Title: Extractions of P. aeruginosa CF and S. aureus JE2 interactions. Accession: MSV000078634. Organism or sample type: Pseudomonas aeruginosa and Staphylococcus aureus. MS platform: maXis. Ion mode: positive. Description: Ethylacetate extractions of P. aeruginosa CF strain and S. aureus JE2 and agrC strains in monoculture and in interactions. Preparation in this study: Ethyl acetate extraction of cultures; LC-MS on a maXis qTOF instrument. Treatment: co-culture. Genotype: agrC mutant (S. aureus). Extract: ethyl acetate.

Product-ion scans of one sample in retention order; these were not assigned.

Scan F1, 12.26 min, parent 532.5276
│ m/e │ rel_int │
│ 532.530 │ 100 │
│ 284.286 │ 63 │
│ 529.528 │ 29 │
│ 419.357 │ 24 │
│ 256.260 │ 23 │
│ 268.311 │ 22 │
│ 218.926 │ 22 │
│ 226.967 │ 22 │
│ 168.118 │ 21 │
│ 328.088 │ 21 │
│ 422.873 │ 21 │
│ 529.413 │ 21 │
│ 354.377 │ 21 │
│ 295.118 │ 20 │

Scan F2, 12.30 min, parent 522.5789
│ m/e │ rel_int │
│ 522.577 │ 100 │
│ 519.439 │ 21 │
│ 240.253 │ 19 │
│ 281.280 │ 16 │
│ 216.917 │ 14 │
│ 519.512 │ 13 │
│ 506.518 │ 12 │
│ 226.964 │ 12 │
│ 520.497 │ 11 │
│ 520.877 │ 11 │
│ 480.414 │ 11 │
│ 330.819 │ 10 │
│ 395.196 │ 10 │
│ 464.499 │ 10 │

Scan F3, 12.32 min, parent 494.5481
│ m/e │ rel_int │
│ 494.548 │ 100 │
│ 226.947 │ 29 │
│ 254.276 │ 16 │
│ 422.384 │ 16 │
│ 393.366 │ 14 │
│ 492.530 │ 13 │
│ 174.797 │ 12 │
│ 78.999 │ 12 │
│ 294.926 │ 12 │
│ 384.945 │ 12 │
│ 124.108 │ 12 │
│ 422.472 │ 12 │
│ 464.521 │ 12 │
│ 322.295 │ 11 │

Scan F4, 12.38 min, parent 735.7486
│ m/e │ rel_int │
│ 368.377 │ 100 │
│ 369.377 │ 26 │
│ 226.948 │ 7 │
│ 300.161 │ 7 │
│ 430.901 │ 6 │
│ 314.119 │ 6 │
│ 424.262 │ 6 │
│ 409.234 │ 6 │
│ 179.792 │ 5 │
│ 270.974 │ 5 │
│ 669.168 │ 5 │
│ 357.005 │ 5 │
│ 370.387 │ 5 │
│ 611.497 │ 5 │

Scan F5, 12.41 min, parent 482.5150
│ m/e │ rel_int │
│ 482.517 │ 100 │
│ 480.535 │ 67 │
│ 254.288 │ 17 │
│ 407.737 │ 12 │
│ 259.283 │ 11 │
│ 268.125 │ 10 │
│ 201.171 │ 10 │
│ 226.949 │ 10 │
│ 95.079 │ 9 │
│ 158.962 │ 9 │
│ 281.236 │ 9 │
│ 464.495 │ 9 │
│ 255.275 │ 9 │
│ 257.249 │ 9 │

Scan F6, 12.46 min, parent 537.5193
│ m/e │ rel_int │
│ 282.271 │ 100 │
│ 537.520 │ 61 │
│ 283.273 │ 17 │
│ 299.296 │ 16 │
│ 281.286 │ 16 │
│ 534.567 │ 7 │
│ 243.271 │ 6 │
│ 284.285 │ 5 │
│ 300.297 │ 5 │
│ 151.079 │ 4 │
│ 250.107 │ 4 │
│ 508.945 │ 4 │
│ 497.830 │ 4 │
│ 213.905 │ 4 │

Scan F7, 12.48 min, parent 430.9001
│ m/e │ rel_int │
│ 226.943 │ 100 │
│ 362.918 │ 16 │
│ 158.963 │ 14 │
│ 429.307 │ 13 │
│ 136.107 │ 10 │
│ 355.180 │ 10 │
│ 90.971 │ 9 │
│ 135.050 │ 9 │
│ 312.288 │ 8 │
│ 363.904 │ 8 │
│ 158.908 │ 8 │
│ 354.265 │ 8 │
│ 429.262 │ 8 │
│ 130.928 │ 7 │

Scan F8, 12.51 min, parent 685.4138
│ m/e │ rel_int │
│ 685.414 │ 100 │
│ 146.112 │ 5 │
│ 226.942 │ 3 │
│ 147.118 │ 2 │
│ 430.905 │ 1 │
│ 683.502 │ 1 │
│ 216.915 │ 1 │
│ 665.448 │ 1 │
│ 510.846 │ 1 │
│ 597.629 │ 1 │
│ 607.355 │ 1 │
│ 302.701 │ 1 │
│ 566.782 │ 1 │
│ 162.943 │ 1 │
